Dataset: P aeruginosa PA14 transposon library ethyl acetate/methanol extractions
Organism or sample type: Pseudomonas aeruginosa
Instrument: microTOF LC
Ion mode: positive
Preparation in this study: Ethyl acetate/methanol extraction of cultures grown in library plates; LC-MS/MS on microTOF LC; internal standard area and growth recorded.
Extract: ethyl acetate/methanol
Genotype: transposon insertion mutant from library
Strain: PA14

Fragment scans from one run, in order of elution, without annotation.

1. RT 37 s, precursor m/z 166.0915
strong (> 20 %)	120.082, 103.056
medium (5–20 %)	121.084, 119.073, 105.046, 104.058, 95.050, 93.070, 91.055, 77.040
weak (≤ 5 %)	118.068, 79.054

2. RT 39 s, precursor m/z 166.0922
strong (> 20 %)	120.083, 103.056
medium (5–20 %)	121.085, 105.046, 104.059, 93.071, 91.056, 77.041
weak (≤ 5 %)	119.074, 95.051, 92.060, 79.058

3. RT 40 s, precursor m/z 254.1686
strong (> 20 %)	254.168, 195.114, 167.119, 125.071
medium (5–20 %)	237.129, 194.137, 154.068, 126.072, 122.097, 99.072, 98.061
weak (≤ 5 %)	252.183, 209.144, 197.125, 196.109, 196.002, 182.036, 114.098

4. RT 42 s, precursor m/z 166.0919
strong (> 20 %)	120.082, 103.056
medium (5–20 %)	121.082, 119.075, 105.047, 104.058, 95.051, 93.070, 91.055, 79.055, 77.039
weak (≤ 5 %)	102.046, 94.068

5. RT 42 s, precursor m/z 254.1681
strong (> 20 %)	196.115, 195.115, 167.121
medium (5–20 %)	194.136, 168.121, 125.073
weak (≤ 5 %)	241.995, 220.106, 209.145, 197.119, 169.128, 165.072, 123.099, 122.100, 99.072, 98.055

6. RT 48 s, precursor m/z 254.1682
strong (> 20 %)	196.119, 195.113, 167.119, 125.072
medium (5–20 %)	254.169, 197.126, 168.124, 154.076, 98.060
weak (≤ 5 %)	194.144, 177.123, 169.125, 165.069, 126.065, 122.104, 112.119, 99.066, 70.063

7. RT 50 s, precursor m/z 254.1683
strong (> 20 %)	195.115, 167.120
medium (5–20 %)	237.131, 196.123, 125.073, 98.062
weak (≤ 5 %)	235.074, 221.109, 209.135, 194.132, 168.124, 166.138, 154.067, 150.106, 137.042, 105.072, 103.057, 70.063

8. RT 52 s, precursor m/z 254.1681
strong (> 20 %)	195.113, 167.118, 125.072
medium (5–20 %)	198.005, 196.122, 194.129, 154.070, 98.060
weak (≤ 5 %)	224.161, 220.105, 208.922, 197.064, 182.862, 169.133, 132.081, 99.059, 82.065, 70.068

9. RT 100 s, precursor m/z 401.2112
strong (> 20 %)	302.137, 205.081, 155.083
medium (5–20 %)	303.143, 284.132, 254.150, 183.112, 173.089, 169.139, 165.113, 156.083, 148.062, 138.097, 127.083, 98.066, 72.083, 71.069, 70.068

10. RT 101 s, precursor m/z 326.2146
strong (> 20 %)	213.124, 70.063
medium (5–20 %)	298.067, 286.086, 245.038, 242.084, 229.110, 226.151, 214.128, 197.074, 194.132, 156.107, 116.074
weak (≤ 5 %)	205.117, 126.997

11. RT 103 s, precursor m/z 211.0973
strong (> 20 %)	196.066, 168.070
medium (5–20 %)	197.068, 184.097, 183.096, 182.079, 181.074, 169.071, 143.061, 141.063, 140.054, 137.072, 110.072, 67.050
weak (≤ 5 %)	198.059

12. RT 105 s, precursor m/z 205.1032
strong (> 20 %)	188.072, 170.059, 146.064, 144.080, 143.073, 142.068, 130.062, 118.068, 117.060, 115.056, 91.056
medium (5–20 %)	159.091, 147.068, 132.077, 131.076, 128.061, 119.071, 116.058

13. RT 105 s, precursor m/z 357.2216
strong (> 20 %)	244.130, 147.080
medium (5–20 %)	357.227, 245.133, 227.107, 204.060, 167.150, 166.122, 130.054, 86.097, 72.078, 70.064
weak (≤ 5 %)	340.196, 275.101, 256.167, 110.071, 102.057, 98.060

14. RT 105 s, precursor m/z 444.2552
strong (> 20 %)	244.134, 230.115, 215.139, 213.086, 212.103, 202.124, 185.097, 184.105, 140.071
medium (5–20 %)	231.117, 216.145, 194.097, 173.128, 169.138, 167.087, 147.076, 133.051, 86.097

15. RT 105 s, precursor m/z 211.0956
strong (> 20 %)	197.065, 196.064, 183.091, 169.073, 168.070
medium (5–20 %)	193.068, 184.092, 181.075, 179.065, 160.090, 155.098, 154.068, 149.108, 140.060, 120.077, 110.075, 96.063, 86.097

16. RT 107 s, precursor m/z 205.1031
strong (> 20 %)	170.063, 146.061, 144.080, 143.073, 142.065, 130.068, 118.067, 117.061, 115.057, 91.056
medium (5–20 %)	188.073, 159.097, 147.065, 141.058, 133.088, 132.081, 119.067, 116.061

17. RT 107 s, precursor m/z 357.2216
strong (> 20 %)	244.131, 147.078
medium (5–20 %)	245.134, 229.157, 227.106, 185.165, 183.154, 130.051, 70.066
weak (≤ 5 %)	242.055, 156.068, 129.108, 126.058, 102.050, 87.106, 86.098, 84.072, 74.061

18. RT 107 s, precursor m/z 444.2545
strong (> 20 %)	244.130, 230.116, 215.141, 185.092, 184.110, 140.072
medium (5–20 %)	409.214, 236.239, 231.123, 216.143, 213.094, 212.103, 188.072, 185.170, 173.128, 141.071, 139.087, 70.066

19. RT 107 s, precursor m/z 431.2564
strong (> 20 %)	217.120, 188.071
medium (5–20 %)	328.145, 244.130, 207.052, 199.112, 187.143, 169.148, 159.092, 146.062, 142.122
weak (≤ 5 %)	344.181, 318.173, 241.094, 215.140, 197.128, 183.139, 86.095

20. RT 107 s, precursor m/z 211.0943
strong (> 20 %)	196.061, 183.094, 168.069
medium (5–20 %)	207.122, 197.068, 194.070, 181.083, 169.072, 167.068, 118.032, 110.077, 109.063, 83.061, 71.059
weak (≤ 5 %)	192.078, 184.098, 98.060, 93.051

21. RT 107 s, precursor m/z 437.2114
strong (> 20 %)	203.108, 136.077
medium (5–20 %)	364.114, 326.208, 311.075, 255.158, 244.120, 230.117, 229.152, 207.113, 204.106, 188.075, 147.076, 146.063, 144.070, 142.126, 137.080, 70.069

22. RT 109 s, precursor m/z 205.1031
strong (> 20 %)	170.061, 146.061, 144.082, 143.074, 142.066, 132.084, 130.063, 118.067, 115.056
medium (5–20 %)	188.071, 160.088, 159.095, 147.064, 131.071, 119.071, 117.065, 91.056
weak (≤ 5 %)	116.055

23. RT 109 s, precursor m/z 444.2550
strong (> 20 %)	244.130, 230.116, 215.142, 213.086
medium (5–20 %)	245.133, 231.119, 216.137, 188.075, 185.165, 185.094, 184.113, 173.129, 147.076, 140.075, 133.063, 87.102
weak (≤ 5 %)	169.132, 70.068

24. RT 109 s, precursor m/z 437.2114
strong (> 20 %)	207.111, 203.104, 137.080, 136.077
medium (5–20 %)	366.209, 327.157, 324.155, 320.150, 244.131, 229.151, 213.080, 209.106, 208.114, 204.112, 195.075, 188.065, 161.084, 70.063

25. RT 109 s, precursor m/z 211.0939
strong (> 20 %)	196.066, 183.095, 168.071
medium (5–20 %)	197.067, 184.092, 169.072, 167.065, 156.078, 121.113, 110.072, 98.060, 70.063
weak (≤ 5 %)	194.079, 151.084, 111.075, 105.047, 83.065, 82.048

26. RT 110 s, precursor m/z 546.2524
strong (> 20 %)	332.146, 235.096, 187.112, 185.096, 157.100
medium (5–20 %)	333.154, 314.139, 217.084, 215.139, 188.110, 148.066
weak (≤ 5 %)	244.138, 230.115, 227.072, 203.109, 185.163, 167.080, 143.092

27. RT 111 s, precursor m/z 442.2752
strong (> 20 %)	230.116, 213.090
medium (5–20 %)	244.125, 231.116, 185.165, 86.097
weak (≤ 5 %)	329.189, 229.147, 227.107, 212.107, 184.109, 173.129, 147.080, 133.062, 70.065

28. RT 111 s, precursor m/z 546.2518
strong (> 20 %)	332.147, 235.096, 230.113, 215.139, 187.106, 185.093
medium (5–20 %)	404.317, 331.199, 316.192, 314.134, 287.137, 236.093, 203.108, 199.081, 195.073, 157.099, 139.088, 70.063

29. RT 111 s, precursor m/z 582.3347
strong (> 20 %)	582.330, 343.242, 240.137, 215.143, 129.104
medium (5–20 %)	514.674, 465.245, 368.192, 351.167, 250.124, 226.147, 216.142, 212.105, 84.082
weak (≤ 5 %)	397.185, 382.213, 253.126, 195.084

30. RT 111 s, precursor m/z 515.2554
strong (> 20 %)	302.138, 186.126
medium (5–20 %)	303.138, 244.133, 214.122, 155.086, 141.103, 127.094, 124.077
weak (≤ 5 %)	284.125, 259.098, 215.148, 205.085, 198.132, 180.124, 170.104, 169.093, 148.060
